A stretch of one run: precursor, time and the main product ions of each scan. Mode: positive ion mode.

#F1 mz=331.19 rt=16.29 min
313.0714 100
285.1444 16
295.0892 13
303.1123 10
271.1264 8
267.1745 7
256.9912 7
314.0146 6
299.2243 6
287.1982 5
269.1084 4
277.2747 3
231.1897 3
243.0378 3
215.0865 3
239.2044 3
288.3351 3
251.2116 3
275.1211 2
289.2230 2
201.1083 2
273.2646 2

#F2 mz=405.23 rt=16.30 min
387.1287 100
369.0338 20
359.0812 16
361.1693 6
387.9749 5
341.1997 4
277.1185 4
343.2486 3
386.2704 3
345.1990 3
375.1466 3
377.2521 3
347.1419 3
372.9328 3
317.2592 3
278.0495 3
263.0864 3
333.0688 3
231.2711 3
360.1454 3
309.2045 2
203.2147 2

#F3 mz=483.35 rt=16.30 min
465.1900 100
447.0888 28
437.1816 27
466.1738 15
439.1540 14
233.1187 10
438.2862 9
419.1247 9
454.9632 8
464.3481 8
291.0378 7
429.1086 6
355.0782 5
440.1590 5
174.8288 5
404.3140 4
317.3560 4
412.2410 4
402.2131 4
420.8136 4
411.0746 4
408.9006 4

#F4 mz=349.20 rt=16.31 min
331.1169 100
313.0176 12
307.9164 12
303.0570 12
221.0456 8
289.1300 8
331.8258 6
317.1750 6
275.1258 5
203.1370 5
305.1703 5
285.0929 4
304.0390 4
293.1812 4
307.0107 4
321.1011 4
330.1712 3
287.1865 3
125.0729 3
291.0923 3
271.1744 3
252.9283 3

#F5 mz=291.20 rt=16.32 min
273.0676 100
245.1141 15
231.0233 14
255.1345 12
233.1876 8
247.1184 7
249.0582 7
136.8712 6
274.0904 6
134.9583 5
229.0910 5
235.1778 4
227.0947 4
263.1605 4
217.0727 4
95.0587 4
170.9471 3
203.0380 3
175.0412 2
149.0623 2
209.0125 2
219.2076 2

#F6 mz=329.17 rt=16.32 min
311.1090 100
283.2228 26
293.1393 11
301.0554 11
269.2474 10
285.0868 8
297.2164 7
287.1655 5
312.1712 5
255.1053 5
229.1835 5
231.1886 5
188.9902 5
271.1122 4
284.2649 3
274.9915 3
314.3244 3
266.9495 3
187.1909 3
249.0422 3
237.0872 3
272.9979 2

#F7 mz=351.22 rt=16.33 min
333.0573 100
309.9395 17
315.0650 15
305.0360 11
291.0533 6
293.1299 5
333.9111 4
306.1593 4
287.2117 3
332.0800 3
297.1639 3
319.0984 3
309.0168 2
235.2712 2
307.2000 2
277.0720 2
289.2735 2

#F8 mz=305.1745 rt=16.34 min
287.0782 100
259.0969 31
247.0631 20
205.0005 20
245.0780 15
269.1769 14
277.0873 10
177.0838 8
241.0232 7
227.0584 5
219.1157 4
217.0761 4
228.9120 4
261.1621 4
221.0228 4
263.1117 3
231.0880 3
286.0711 3
206.9325 3
201.0752 2
202.8495 2
159.1381 2

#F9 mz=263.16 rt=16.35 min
245.1262 100
203.1285 29
207.0089 22
189.0990 17
159.0605 17
217.0908 17
185.0999 14
227.0690 13
146.9615 13
161.1104 11
235.0890 9
199.2062 8
156.9901 8
163.0420 6
221.2095 6
218.9880 5
173.0539 5
171.0328 5
145.0684 5
175.0915 4
201.0988 4
209.2210 4

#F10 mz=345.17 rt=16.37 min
327.1051 100
299.0665 15
309.0756 10
317.0550 8
281.0925 7
285.0941 6
301.1639 6
326.0798 5
257.0751 5
283.1218 5
287.1496 5
245.0399 4
327.8748 4
271.2135 4
289.0959 4
255.0762 4
303.1110 3
241.2523 3
300.3616 2
302.1248 2
265.1357 2

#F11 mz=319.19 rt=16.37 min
301.1058 100
273.1463 23
283.1609 16
259.1782 9
291.1650 7
245.1341 7
275.0473 7
255.0685 6
277.0548 6
241.0518 4
274.0025 4
217.2609 4
287.2238 3
263.0654 3
235.1074 3
189.8835 3
248.9638 3
199.0472 3
243.2375 2
231.1111 2
269.1971 2
173.0549 2

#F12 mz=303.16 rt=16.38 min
285.0583 100
257.1692 13
267.2606 11
150.9688 10
275.0795 9
261.0959 8
243.0987 8
241.2161 5
201.1452 5
245.1087 5
239.1241 4
225.1818 4
285.7813 4
161.0123 3
203.1624 3
177.0780 3
255.2458 3
159.0499 3
185.0394 3
270.9708 3
247.1449 3
213.1773 2

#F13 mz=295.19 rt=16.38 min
277.0953 100
259.0736 18
249.1427 15
235.1039 11
267.0667 7
231.0267 7
278.0328 7
237.1603 6
253.1150 5
276.1636 5
221.1704 4
207.0720 4
167.1241 4
251.1504 3
165.0228 3
250.0231 3
209.0038 3
218.9494 3
181.1196 2
215.1386 2
216.8622 2
197.1852 2

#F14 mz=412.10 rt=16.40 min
393.9908 100
348.9899 50
395.0928 29
393.1730 29
367.3501 10
376.2874 9
377.1462 9
366.1796 9
337.2436 8
348.4220 8
368.2572 7
351.1808 7
366.7148 6
313.2317 5
375.2067 4
319.2815 4
211.2122 4
297.3228 4
382.3589 3
380.2365 3
365.1074 3
226.1830 3

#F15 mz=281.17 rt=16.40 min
263.0851 100
253.1704 14
245.1062 13
235.0235 9
221.1544 5
237.0658 5
264.1226 4
223.1783 4
239.1139 3
249.0976 3
227.0861 2
207.1912 2
217.2057 2

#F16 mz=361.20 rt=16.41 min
343.1074 100
315.1446 15
325.1386 14
342.2555 14
333.2234 8
273.0089 7
297.1112 6
301.1802 6
316.1187 5
317.2509 4
344.1970 4
250.8389 3
287.1421 3
172.8927 3
283.1295 3
233.1834 2
281.2329 2
259.0752 2
291.2728 2
329.1139 2
255.1085 2

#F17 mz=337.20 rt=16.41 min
319.0939 100
235.1331 33
301.2811 15
291.1716 15
305.0321 10
277.1684 10
151.0577 9
319.9948 8
259.2612 6
207.2086 6
309.2405 5
273.1299 5
217.0853 3
249.1892 3
283.2424 3
316.8655 3
189.1939 3
262.9453 3
260.9993 3
295.2728 3
293.0476 3
287.0034 3

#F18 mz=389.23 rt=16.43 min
181.0750 100
209.1208 87
371.0958 83
330.9820 22
353.0685 21
180.1500 15
342.9893 11
193.1168 11
325.1286 7
179.0556 6
166.1441 6
345.2906 6
259.2984 6
311.2349 6
329.1162 6
135.1136 5
297.0963 5
203.0075 4
361.1352 4
165.0641 4
153.0155 4
163.0549 3

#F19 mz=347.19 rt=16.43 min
329.0529 100
311.2080 18
301.1201 17
283.1458 7
319.1949 6
285.2232 6
328.2584 6
287.2018 5
305.1662 5
289.2065 4
303.0926 4
219.0814 3
330.1444 3
302.1199 3
293.1560 3
273.2304 3
231.0184 3
305.7715 2
332.1161 2
241.2238 2
187.1138 2
269.2014 2

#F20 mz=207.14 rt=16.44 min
165.0656 100
189.0853 44
161.0707 8
179.0029 8
146.9905 8
150.9541 7
122.9389 5
189.9397 5
149.0533 5
133.1633 3
136.9592 3
163.1557 3

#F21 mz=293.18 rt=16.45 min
275.0569 100
247.0392 15
257.0958 14
219.2188 12
265.1647 11
233.0850 9
220.2050 7
229.2035 7
237.0330 5
248.9982 4
275.7823 4
191.1607 4
261.0005 4
205.1364 4
251.0506 3
221.1597 3
231.2124 3
186.9713 3
209.0655 3
181.1777 3
195.0648 2
280.8577 2

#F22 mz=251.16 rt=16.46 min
233.0542 100
205.0031 19
191.1411 7
234.1320 7
223.1892 7
177.1246 7
207.0215 7
187.0924 6
209.0825 6
208.1094 5
215.0155 5
193.1428 4
189.2292 3
163.0287 3
149.0353 3
195.0547 2
175.1532 2
135.1350 2
178.0805 2
190.1010 2
126.9586 2

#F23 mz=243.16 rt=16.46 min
225.0747 100
169.0667 56
200.9659 11
214.9689 11
197.1654 10
199.1708 6
207.1120 6
226.0514 6
164.9514 5
198.0739 5
183.9271 4
171.1887 3
161.1353 3
187.1081 3
147.1712 3
228.2275 3
96.0624 2
200.1538 2

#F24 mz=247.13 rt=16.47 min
229.0852 100
201.0360 22
189.0134 9
187.0787 9
205.0633 8
219.2166 7
203.0964 7
211.0479 6
230.1828 5
173.1690 4
191.0236 4
185.1547 4
171.1913 3
124.0845 3
176.0569 3
159.1931 3
157.1517 2
168.9475 2
217.0606 2
175.1511 2
177.1332 2

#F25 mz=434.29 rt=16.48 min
389.2154 100
416.1214 36
417.0544 11
398.2068 8
399.0615 6
388.1295 4
407.3544 4
307.2502 3
390.3200 3
374.2344 2

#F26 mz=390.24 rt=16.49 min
372.1501 100
182.0878 84
209.1020 75
181.0844 71
210.0698 71
345.0776 28
373.1400 28
344.1433 17
354.2503 17
180.1137 15
260.2211 12
193.1366 11
263.1046 11
166.0268 10
153.1632 8
332.9974 7
330.1896 7
167.1360 6
326.9932 6
193.9480 6
326.0144 6
346.1538 6

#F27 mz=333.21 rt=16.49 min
315.1388 100
287.0458 22
297.1101 17
273.0789 10
269.1613 7
277.1684 6
305.1595 5
257.0175 5
289.0594 4
251.0980 4
259.2115 4
271.0313 4
279.2261 3
316.0106 3
185.0831 3
275.1536 3
223.1583 3
225.1464 2
231.2134 2
213.0564 2

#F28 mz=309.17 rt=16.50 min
291.0760 100
231.0410 35
273.1194 21
263.2194 17
249.1556 12
290.2064 11
177.0120 9
189.1081 8
202.9603 6
213.1758 6
178.9884 6
276.9126 6
235.1658 5
265.2431 5
245.2902 5
185.0133 4
219.1628 4
217.2147 4
227.2042 4
108.8459 4
195.2163 3
175.1987 3

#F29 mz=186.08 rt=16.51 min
168.0208 100
126.0350 32
144.0309 25
158.1725 11
127.0801 10
140.0982 10
138.0017 8
60.0201 5
168.9991 3
156.1220 3
108.9885 3
141.9578 3
97.9983 3

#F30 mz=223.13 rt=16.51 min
205.0258 100
139.0440 24
163.0528 20
177.1091 20
165.0868 17
187.0776 12
194.9973 11
181.0475 11
148.9964 10
179.0690 6
84.9102 6
206.0773 5
208.1572 5
191.0049 4
167.0026 4
182.0520 4
204.1691 4
194.1851 4
159.0817 4
164.0183 3
123.1133 3
147.0367 3

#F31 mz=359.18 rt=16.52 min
341.0979 100
323.2027 17
313.0808 17
340.1245 8
299.1216 7
295.2343 7
315.1415 6
331.2740 6
330.3695 5
267.1353 4
285.0421 4
231.9657 4
327.1587 4
317.3079 3
161.1723 3
297.0427 3
245.0693 3
277.1559 3
271.2763 3
303.2157 3
342.2155 2
231.1515 2

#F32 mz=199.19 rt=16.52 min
181.0332 100
181.9446 35
157.0672 23
163.0093 15
122.0402 13
97.0056 12
81.0500 11
158.0228 10
153.1263 10
167.0264 9
98.0311 9
82.9204 8
184.1235 8
111.0908 7
191.2001 7
68.9676 7
100.0624 6
143.1210 6
84.0804 6
96.0331 6
86.0238 5
108.0078 5

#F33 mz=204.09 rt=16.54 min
186.0240 100
125.9585 65
167.9566 44
204.0912 14
138.0323 10
144.0985 4
162.0648 4
176.1012 4
187.0050 3

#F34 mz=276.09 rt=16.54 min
258.0840 100
257.1550 18
216.2119 11
230.2487 11
248.0903 10
229.1326 9
234.1269 9
259.1357 9
231.1229 8
200.9507 8
212.0906 7
232.1017 7
215.0057 7
204.1333 6
247.1314 6
240.1514 6
232.9914 5
133.1531 4
239.2654 4
213.2008 4
246.1309 4
244.1429 4

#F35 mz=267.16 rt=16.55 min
249.0795 100
221.1225 15
239.1938 12
231.0700 11
207.0120 9
250.1692 6
223.0613 5
211.2000 5
203.2467 4
225.2315 4
213.1023 4
185.1804 4
209.1075 4
195.0989 3
192.1662 2
160.9799 2
235.0225 2
151.1741 2
170.0007 2
189.1803 2
267.1589 2
206.0914 2

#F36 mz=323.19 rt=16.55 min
305.1551 100
287.0114 18
277.0895 16
295.2040 11
263.0952 8
245.2346 7
259.1854 7
306.2308 7
281.1357 5
304.2508 5
261.1386 5
278.9329 5
251.2750 5
291.1647 5
241.2670 4
269.1931 3
243.1796 3
219.2122 3
308.3650 3
253.1628 2
223.2392 2
249.1595 2

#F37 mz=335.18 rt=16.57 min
317.0993 100
289.1514 19
299.1356 13
281.2390 5
307.2234 5
303.1284 5
273.2715 4
274.9573 4
207.0538 3
287.1685 3
271.1837 3
247.0725 3
318.1275 3
257.1831 2
291.2174 2
225.0671 2
203.1783 2
189.0732 2

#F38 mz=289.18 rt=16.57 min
271.0794 100
243.1042 17
253.0849 14
229.0899 12
245.1604 11
233.0231 9
247.1520 8
261.1186 8
231.2273 7
150.9088 6
189.1875 5
227.0198 5
186.8744 4
272.0264 4
225.1531 4
244.0332 3
213.0961 3
200.9560 3
172.9752 3
257.2596 2
215.0274 2
246.0135 2

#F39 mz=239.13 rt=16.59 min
179.0354 100
221.0027 73
197.0451 11
193.0293 7
211.1441 6
180.9664 4
222.0436 4
195.2107 3
207.0983 3
175.1287 3
220.2297 3

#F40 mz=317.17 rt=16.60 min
299.0865 100
271.1457 26
281.0985 15
257.2639 13
289.1128 8
273.1604 8
239.2676 7
229.0074 5
253.0412 4
203.1582 4
243.2324 4
249.1951 4
245.2491 4
261.1655 3
225.2700 3
161.0029 3
275.2600 3
284.9855 3
258.1253 3
231.1826 3
213.1543 3
232.9890 3

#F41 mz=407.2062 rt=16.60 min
389.0421 100
371.2080 20
342.9836 14
361.1832 10
390.1184 8
362.3045 8
387.9342 7
344.2211 6
280.2235 5
347.1724 5
363.1301 4
303.2637 4
315.0523 4
345.1602 3
370.2520 3
375.1836 3
313.2454 3
379.2122 3
279.0284 3
269.2508 3
207.0710 3
301.3011 2

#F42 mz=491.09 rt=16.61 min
473.0918 100
455.0996 43
472.2255 34
445.2135 16
454.2325 14
447.1249 14
427.2062 14
473.9137 7
437.1960 7
455.8862 6
363.1284 5
370.3873 5
399.2389 4
385.0097 4
429.4670 4
401.0927 4
290.1484 4
446.2881 4
391.1464 4
345.0692 3
397.9975 3
358.9304 3

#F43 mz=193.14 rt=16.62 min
119.9063 100
118.9347 76
175.0701 23
165.0393 6
150.9767 5
147.0213 4
175.9693 3
151.9822 2
133.0722 2
101.0112 2

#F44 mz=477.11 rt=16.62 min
459.1069 100
458.2663 41
441.1051 21
431.0528 16
413.1372 13
433.2934 11
440.0812 9
349.1788 8
423.2801 7
460.1173 6
412.2003 5
432.1706 5
414.2026 5
417.1041 4
395.0230 3
430.1465 3
374.0414 3
330.9935 3
396.9732 3
415.2275 3
370.3469 3
445.2126 2

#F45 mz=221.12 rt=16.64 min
203.0813 100
164.9549 65
179.1003 16
193.1400 15
161.0070 15
175.0340 14
177.1318 12
185.1519 11
136.9248 10
204.1024 9
178.0287 7
188.9800 6
133.0073 6
159.1256 4
121.0504 4
147.1189 4
163.1104 3
179.9123 3
162.0914 2
151.1307 2
149.0826 2
205.0985 2

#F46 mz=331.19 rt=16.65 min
313.1294 100
203.1101 52
285.1021 16
271.0747 11
295.1418 10
267.0654 7
287.0540 6
227.1384 4
269.0373 4
289.2513 3
303.1042 3
275.1593 3
314.2407 3
273.1477 3
257.2184 3
243.1221 2
271.7390 2
163.1698 2
259.1548 2

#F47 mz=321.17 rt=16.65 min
303.0775 100
275.0944 16
285.1600 15
277.1197 10
304.0083 7
247.0938 6
279.0700 6
293.0664 4
257.1093 4
289.1090 4
267.1435 4
261.1573 3
237.2251 3
243.1529 3
221.1144 3
181.0201 3
276.1105 3
149.1822 2
265.1368 2
259.1551 2
193.1820 2
239.2660 2

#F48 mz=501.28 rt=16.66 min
483.1016 100
465.1016 19
373.1918 19
455.1966 12
484.1654 10
457.0029 9
447.1695 7
437.2436 6
443.2740 6
441.0934 5
413.2280 5
465.9592 4
419.1079 4
291.2633 3
439.4299 3
255.2678 3
456.1678 3
438.3358 3
421.0721 3
458.2915 3
427.2634 2
175.1734 2

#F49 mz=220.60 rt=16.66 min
202.0924 100
203.0154 73
179.0387 28
178.0847 24
193.0754 24
192.1817 23
175.0419 20
173.9269 18
164.9622 18
177.0414 18
161.0197 16
176.0878 14
204.0038 14
205.1053 12
164.0888 12
206.2468 9
147.0936 7
200.1720 7
184.9736 6
163.1443 5
184.2331 5
160.0782 5

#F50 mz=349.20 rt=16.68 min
331.0754 100
313.1344 16
303.1212 15
289.0604 6
221.1275 5
285.1470 5
287.1913 5
331.9936 4
317.0926 4
304.1295 4
305.1263 3
321.2231 3
271.1260 3
275.1930 3
319.2289 3
295.2473 2
239.0879 2
247.1578 2
219.2090 2
253.0561 2
261.0387 2

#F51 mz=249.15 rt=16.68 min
231.0387 100
203.1242 28
189.1410 21
213.2097 9
221.0297 7
207.1430 7
205.1021 6
231.8196 5
185.0269 5
161.0948 5
187.1855 4
191.1554 4
190.0470 4
174.9316 3
219.1018 3
151.1162 3
146.9860 3
163.0809 2

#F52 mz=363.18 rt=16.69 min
345.0001 100
327.1746 12
316.8775 11
318.2132 7
299.1191 7
303.1070 5
335.1043 5
345.9842 5
319.1147 5
344.1437 4
285.2173 3
219.0451 2
225.1539 2
203.1678 2
331.0351 2

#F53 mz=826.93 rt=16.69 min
808.9512 100
807.9924 41
809.6612 27
791.2817 27
781.2065 26
743.0550 16
805.8351 16
800.2895 16
310.2329 14
765.6640 11
699.8651 11
786.6320 10
566.2606 10
783.3016 10
764.3435 10
771.2997 9
489.3901 9
640.0089 9
795.2291 9
716.0757 8
393.1468 8
337.1608 8

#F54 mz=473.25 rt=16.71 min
455.1324 100
454.3439 36
437.1243 29
427.1906 20
345.1887 12
456.1547 11
428.1215 10
409.2619 10
419.3135 6
429.2303 5
411.2026 5
328.1161 4
309.1504 4
413.2650 4
391.2780 4
346.1461 3
327.3206 3
443.1924 3
412.3586 3
410.4481 2
463.7306 2
426.3944 2

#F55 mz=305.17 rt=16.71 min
287.0350 100
259.1425 17
269.1133 13
245.0806 8
277.1194 6
241.1495 6
246.9545 5
286.0960 5
263.0949 4
261.1246 4
207.1393 4
249.0445 3
231.0202 3
185.0798 3
257.1421 3
288.1689 3
204.9809 3
173.2049 2
227.2237 2
251.1796 2
193.0853 2

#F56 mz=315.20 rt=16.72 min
297.1249 100
269.1088 19
279.1013 9
241.0789 9
255.0851 9
273.1315 9
286.9810 7
203.0563 5
181.1348 5
283.1822 5
221.0808 5
271.1015 4
259.0910 4
285.2386 3
251.3176 3
217.0691 3
253.0740 3
261.1123 3
227.0696 3
161.0210 3
230.1806 3
250.7228 2

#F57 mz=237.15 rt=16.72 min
219.0675 100
209.0935 37
191.0788 24
195.0874 13
201.0835 13
177.1189 11
193.0846 10
175.1506 8
220.0960 7
181.1330 6
165.0914 6
207.1383 6
179.1392 5
205.1220 5
178.1243 4
173.0927 4
180.2028 3
153.1138 3
120.9303 3
167.1026 2
123.0804 2
221.9993 2

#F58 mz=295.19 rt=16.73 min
277.0348 100
110.9901 29
259.1128 15
252.9977 14
249.1193 12
235.2208 7
263.1314 7
278.1209 6
237.0841 6
106.9235 5
251.1625 5
267.0160 5
231.1193 5
124.9478 5
276.1580 4
166.9182 4
221.2046 4
199.0677 4
207.1483 3
203.1426 3
163.1469 2
209.2062 2

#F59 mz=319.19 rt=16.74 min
301.1048 100
273.0773 25
283.1320 19
291.1632 11
255.1552 7
275.1401 7
245.0780 6
259.0617 6
286.9922 5
201.0817 4
227.0378 4
274.0099 4
257.2261 4
265.1848 3
263.0363 3
260.9025 3
241.0826 2
213.0775 2
215.1137 2
230.9953 2
205.0710 2

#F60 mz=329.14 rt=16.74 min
311.1599 100
293.0469 48
264.9940 18
283.1118 10
269.1391 8
285.2170 7
287.1511 6
312.0452 5
301.2225 4
255.1478 4
241.1038 3
229.1359 3
253.0027 3
267.0211 3
216.9753 3
283.9170 2
225.2547 2
286.2484 2
297.0322 2
226.9934 2
231.1420 2
275.2099 2

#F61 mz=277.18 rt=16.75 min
259.0589 100
249.0810 52
231.0683 21
241.1276 9
217.1287 7
262.1639 5
175.0854 5
235.0263 4
177.0770 3
260.0973 3
213.1033 3
205.0942 3
219.1138 2
193.2160 2

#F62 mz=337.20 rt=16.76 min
235.1468 100
319.0869 83
301.1216 19
305.0486 19
207.1222 14
151.1553 12
291.0425 12
277.0902 8
281.1498 7
189.1829 7
249.1253 6
309.1229 5
209.1219 5
217.2595 5
320.1747 4
161.1207 4
293.1509 3
287.2094 3
295.3202 3
218.9962 3
292.2365 3
307.3313 2

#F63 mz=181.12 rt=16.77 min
163.0630 100
135.0429 96
106.9965 19
139.0030 19
145.0766 17
121.0292 16
95.0079 12
153.0251 8
123.0864 8
125.0812 7
137.1726 5
163.9573 5
166.1404 4
118.9722 3
80.9721 3

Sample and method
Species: Spheciospongia vesparium
MS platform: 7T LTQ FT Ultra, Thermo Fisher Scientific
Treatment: inhalant reef water
Setting: near-shore hard bottom reef
Method: reverse phase LC, positive ESI, FT-ICR
Material: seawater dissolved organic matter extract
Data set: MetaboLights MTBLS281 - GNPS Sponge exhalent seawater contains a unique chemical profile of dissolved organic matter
